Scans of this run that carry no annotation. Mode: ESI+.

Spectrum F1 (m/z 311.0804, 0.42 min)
97.0284 8
130.0503 13
167.9942 7
186.0076 8
224.0518 23
228.0169 7
238.0712 17
240.0155 8
258.0297 11
278.0597 9
296.0734 100
300.0396 10

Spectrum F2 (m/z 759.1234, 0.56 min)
121.0648 42
138.0912 19
622.0284 100
623.0248 15
721.9507 4

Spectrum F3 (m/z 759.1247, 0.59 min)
121.0641 33
122.0682 3
138.0921 16
139.0939 4
622.0291 100
623.0300 9
624.0374 3

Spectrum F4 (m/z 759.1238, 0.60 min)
121.0645 35
122.0672 5
138.0911 21
622.0280 100
623.0295 13

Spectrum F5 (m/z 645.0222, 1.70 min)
643.2328 100

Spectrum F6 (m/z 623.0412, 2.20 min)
269.9389 5
331.9527 9
333.9486 5
351.9594 8
393.9709 17
413.9760 13
415.9727 11
455.9874 17
475.9953 27
477.9898 38
540.0053 100
541.0075 13
558.0172 34
559.0203 7

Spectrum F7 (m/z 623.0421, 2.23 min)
289.9455 6
331.9534 10
351.9626 6
373.9649 5
393.9698 22
413.9772 11
415.9684 12
455.9839 17
457.9784 6
475.9918 19
477.9887 35
540.0052 100
541.0081 10
558.0174 35

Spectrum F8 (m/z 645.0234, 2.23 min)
90.9799 27
331.1194 54
643.2397 100

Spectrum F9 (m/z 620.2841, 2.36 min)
331.9511 7
353.9548 4
391.9715 4
393.9675 13
413.9753 11
415.9713 11
455.9883 12
457.9833 8
475.9943 21
477.9892 40
540.0048 100
541.0029 13
558.0187 28
559.0141 4

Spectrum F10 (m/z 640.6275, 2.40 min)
330.1078 100
331.1129 15
469.9899 12
543.9813 13
602.0170 19
622.0234 14

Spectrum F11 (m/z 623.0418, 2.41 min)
143.0701 32
331.9567 9
351.9635 8
393.9705 19
413.9772 10
415.9717 11
455.9857 14
457.9843 8
475.9920 17
477.9874 36
540.0061 100
541.0068 13
558.0146 31
559.0231 8

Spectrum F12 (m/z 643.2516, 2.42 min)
240.0741 5
330.1096 5
463.1778 12
464.1758 4
490.9053 3
568.0482 3
602.0186 4
603.0430 3
622.0187 3
643.2427 100

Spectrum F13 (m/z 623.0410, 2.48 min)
143.0699 25
161.0806 6
269.9409 6
331.9502 6
351.9576 7
393.9701 16
413.9759 9
415.9734 12
455.9908 18
475.9960 22
477.9873 35
540.0059 100
541.0077 11
558.0179 26

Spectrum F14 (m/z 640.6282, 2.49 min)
330.1095 100
444.1085 32

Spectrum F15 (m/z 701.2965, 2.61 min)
143.0727 34
221.1020 61
243.0834 61
482.5414 32
497.1641 32
513.1913 31
644.0103 100

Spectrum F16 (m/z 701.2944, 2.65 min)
143.0721 29
145.0482 24
147.0337 17
203.0887 21
221.1002 22
359.1363 33
377.1062 21
516.1462 20
644.0107 100

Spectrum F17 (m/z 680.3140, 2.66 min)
85.0283 15
97.0296 21
111.0416 14
113.0590 13
119.0710 15
143.0710 100
155.0677 14
161.0810 18
167.0703 13
183.0868 17
185.0807 54
203.0925 39
204.0927 12
221.1041 25

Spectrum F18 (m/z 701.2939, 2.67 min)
74.0875 3
143.0711 6
365.1023 3
399.1091 3
644.0179 9
701.2844 100

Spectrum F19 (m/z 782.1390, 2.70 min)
114.9803 2
143.0695 4
144.0800 100
145.0851 8
161.1064 22
162.1086 5
269.1012 2
440.1620 2
622.0295 28
623.0363 4

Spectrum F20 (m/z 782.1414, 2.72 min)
97.0302 2
143.0746 5
144.0812 100
145.0829 10
161.1074 33
162.1084 3
221.0987 3
561.1523 2
622.0342 24

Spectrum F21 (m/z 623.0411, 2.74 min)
269.9388 4
331.9553 9
351.9619 7
393.9729 16
413.9765 8
415.9708 7
455.9887 10
457.9848 4
475.9942 14
477.9897 31
540.0051 86
541.0109 9
558.0170 26
623.0330 100

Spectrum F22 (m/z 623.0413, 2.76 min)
289.9439 7
331.9542 9
351.9594 5
393.9700 18
395.9618 5
413.9761 13
415.9742 15
455.9909 15
475.9908 19
477.9894 36
540.0071 88
541.0052 10
558.0158 27
623.0329 100

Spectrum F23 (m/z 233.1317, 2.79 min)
84.9597 12
91.0555 18
102.0543 38
115.0547 9
116.0569 6
117.0683 8
118.0649 100
142.0639 12
143.0737 28
144.0797 25
146.0596 25
147.0610 6
155.0645 8
170.0607 8

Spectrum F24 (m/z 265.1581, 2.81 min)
84.0818 4
103.0540 42
105.0374 4
120.0811 100
121.0830 20
140.9933 3

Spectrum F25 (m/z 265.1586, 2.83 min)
84.9610 6
91.0525 5
93.0696 7
102.0457 5
103.0539 47
118.0642 5
119.0145 5
120.0805 100
121.0837 10
123.0429 4

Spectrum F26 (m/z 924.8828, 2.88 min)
85.0294 13
143.0691 38
185.0810 17
203.0897 45
221.1021 43
279.1456 43
305.2465 13
383.1558 26
441.2004 26
463.1857 19
644.0131 25
921.3804 100
922.0106 40
922.3785 29

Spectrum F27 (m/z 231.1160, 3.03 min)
115.0531 5
116.0587 6
118.0661 15
130.0648 28
143.0724 100
144.0772 18
146.0597 9
154.0664 16
156.0799 18
157.0876 5
158.0953 56
159.0984 7
167.0731 19
168.0806 28

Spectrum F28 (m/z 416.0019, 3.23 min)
81.0323 26
97.0276 27
109.0271 25
127.0405 38
163.0161 58
182.9964 28
198.9923 33
218.9736 42
221.0184 58
236.9819 36
238.9852 100
290.9926 47
309.0025 37
326.9717 53

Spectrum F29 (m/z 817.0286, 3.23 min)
163.0148 2
221.0203 4
238.9849 4
326.9882 2
416.9942 2
417.9915 3
419.0037 100
420.0080 15
421.0009 78
422.0063 11
422.9964 24
424.9942 3

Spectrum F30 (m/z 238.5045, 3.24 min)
74.9303 10
81.0347 18
97.0280 11
98.9752 32
99.0461 7
110.9750 100
128.9852 45
145.0077 10
146.9517 14
146.9964 18
158.9955 15
164.9622 10
182.9976 9
236.9811 7

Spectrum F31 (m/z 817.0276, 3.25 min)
221.0139 5
238.9879 4
239.0301 3
308.9972 4
317.0075 3
356.6895 3
417.9937 4
419.0031 100
420.0041 8
421.0001 89
422.0042 18
423.0003 25
472.9409 4
644.0216 5

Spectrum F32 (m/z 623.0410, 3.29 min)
287.9457 4
331.9518 6
351.9604 5
353.9601 4
393.9707 14
413.9792 10
415.9755 12
455.9876 13
475.9932 13
477.9909 26
540.0081 79
541.0079 9
558.0197 22
623.0322 100

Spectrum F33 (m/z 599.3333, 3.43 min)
274.1313 3
555.2983 3
559.3249 4
599.3264 100

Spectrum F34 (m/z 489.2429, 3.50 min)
113.0699 100
159.1134 98
187.1066 27
188.0707 61
205.0981 40
219.0637 44
255.1005 86
269.1141 28
297.1130 94
298.1154 34
306.1490 38
366.1699 42
394.1694 59
471.2244 95

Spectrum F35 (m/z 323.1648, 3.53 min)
96.0804 5
122.0629 6
124.0762 46
136.0753 66
137.0783 5
138.0889 3
164.0708 100
165.0750 9
182.0816 11
183.0966 4
187.0054 7
214.1230 3
223.0277 7
241.0351 3

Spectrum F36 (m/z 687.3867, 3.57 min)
213.1236 2
283.1550 2
622.0304 2
687.3790 100

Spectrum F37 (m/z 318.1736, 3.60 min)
103.0556 23
159.0878 27
188.0707 100
188.9184 32

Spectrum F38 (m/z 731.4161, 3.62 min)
169.0986 68
230.1132 60
231.1716 69
358.1668 58
365.2061 58
567.3105 56
588.9380 62
622.0145 100

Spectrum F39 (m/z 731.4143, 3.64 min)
245.1142 4
731.4054 100

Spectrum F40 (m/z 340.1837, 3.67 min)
331.2172 100

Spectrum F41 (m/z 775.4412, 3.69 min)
157.0491 50
157.0830 100
643.9975 37

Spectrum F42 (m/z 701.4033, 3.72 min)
283.1466 45
326.2187 39
622.0300 52
644.0137 100

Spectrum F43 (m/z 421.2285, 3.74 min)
92.0420 4
116.0708 5
180.1063 4
263.3317 3
333.0458 5
361.8758 3
393.2175 4
418.2126 9
418.7181 13
421.2238 100

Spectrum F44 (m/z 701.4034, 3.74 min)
586.4024 4
644.0074 16
698.3611 6
701.3931 100

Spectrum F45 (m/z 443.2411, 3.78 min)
114.1019 100
131.1272 94
253.0856 43
267.1003 35
285.1064 39
319.1784 37
338.9182 31
383.1940 39
425.2195 39
426.2014 50
427.2063 31
440.2279 45
440.7288 86
441.2271 85

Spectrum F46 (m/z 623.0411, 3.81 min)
331.9494 7
351.9563 6
353.9538 4
373.9629 4
393.9708 11
413.9764 11
415.9714 10
455.9889 15
475.9929 15
477.9881 28
540.0052 91
541.0075 8
558.0156 28
623.0322 100

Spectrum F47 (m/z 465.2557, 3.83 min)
265.1562 27
268.9595 24
342.1089 23
352.9810 28
362.6630 23
396.9404 26
462.2358 100
462.7429 95
463.2498 32

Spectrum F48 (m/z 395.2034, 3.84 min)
96.0801 9
120.0819 8
121.0641 7
144.0812 8
164.0683 6
209.9777 6
226.1221 17
227.1260 8
256.0893 6
269.9380 6
270.1146 7
271.1201 100
272.1258 23
273.1226 9

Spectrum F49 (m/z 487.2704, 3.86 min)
136.0731 18
215.1440 17
243.1378 17
343.1881 17
350.8947 16
397.0709 16
462.2420 17
469.1122 18
484.2544 64
484.7548 100
485.2605 17

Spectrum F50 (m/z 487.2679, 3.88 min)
171.1124 4
182.0828 3
215.1652 3
220.9345 3
364.0896 4
387.2086 3
418.9265 3
424.1457 3
456.6530 3
484.2522 11
484.3067 3
484.7551 12
487.2607 100

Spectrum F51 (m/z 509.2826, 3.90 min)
112.0422 21
116.0675 22
180.1039 21
199.1767 19
244.1327 18
319.0673 19
322.3930 18
328.8435 22
361.2012 23
394.1753 23
461.1471 20
506.2698 98
506.7691 100
507.2606 89

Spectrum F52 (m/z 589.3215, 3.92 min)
263.1412 12
341.2773 18
343.1595 19
345.1464 14
362.1650 14
457.1876 15
459.0999 15
488.4678 14
586.3023 100
586.8066 68
587.2619 13
587.3184 17

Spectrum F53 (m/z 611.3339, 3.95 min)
133.0873 6
243.1287 6
442.4112 5
540.6038 4
608.3156 39
608.8180 5
609.3272 7
609.8211 6
611.3257 100

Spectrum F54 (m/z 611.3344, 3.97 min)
87.1021 5
133.0849 8
177.1119 9
231.1075 5
303.1747 7
304.1752 5
473.1312 5
547.7394 5
608.3182 23
608.8184 7
609.3181 8
611.3253 100

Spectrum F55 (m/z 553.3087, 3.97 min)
89.0589 5
180.1032 5
288.9185 5
319.1206 5
327.1816 4
532.2682 50
533.2697 28
534.2710 9
550.2906 6
551.3043 7
553.3039 100

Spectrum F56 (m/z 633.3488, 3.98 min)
89.0572 41
393.2010 41
454.2137 33
515.2169 43
595.7231 34
630.3242 75
630.8371 100
631.3247 72
631.8267 44

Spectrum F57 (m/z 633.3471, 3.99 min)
133.0857 4
133.1070 3
177.1133 4
301.1387 3
622.0270 4
630.3324 13
630.8359 8
631.3381 3
633.3395 100

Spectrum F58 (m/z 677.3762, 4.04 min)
89.0615 28
90.0622 21
133.0854 21
279.0573 23
521.2161 16
622.0391 34
674.3496 100
674.8574 16
675.3578 47
675.8572 16

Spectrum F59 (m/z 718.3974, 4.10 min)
116.0699 70
133.0844 75
265.1610 79
465.0895 70
540.8582 75
591.0770 74
640.0563 77
712.4067 73
712.8699 100

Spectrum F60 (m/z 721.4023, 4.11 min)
126.0527 5
133.0826 10
211.1468 12
226.1170 6
303.1624 6
357.1854 6
556.8802 5
616.5954 5
622.0300 5
713.5560 6
718.3861 17
718.8707 16
719.3897 5
721.3917 100

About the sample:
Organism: Homo sapiens
Instrument: maXis
Preparation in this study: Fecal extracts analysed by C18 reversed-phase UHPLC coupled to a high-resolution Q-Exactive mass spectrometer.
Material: feces
Clinical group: ulcerative colitis
Title: IBD Severity Part 2 Human Samples
Repository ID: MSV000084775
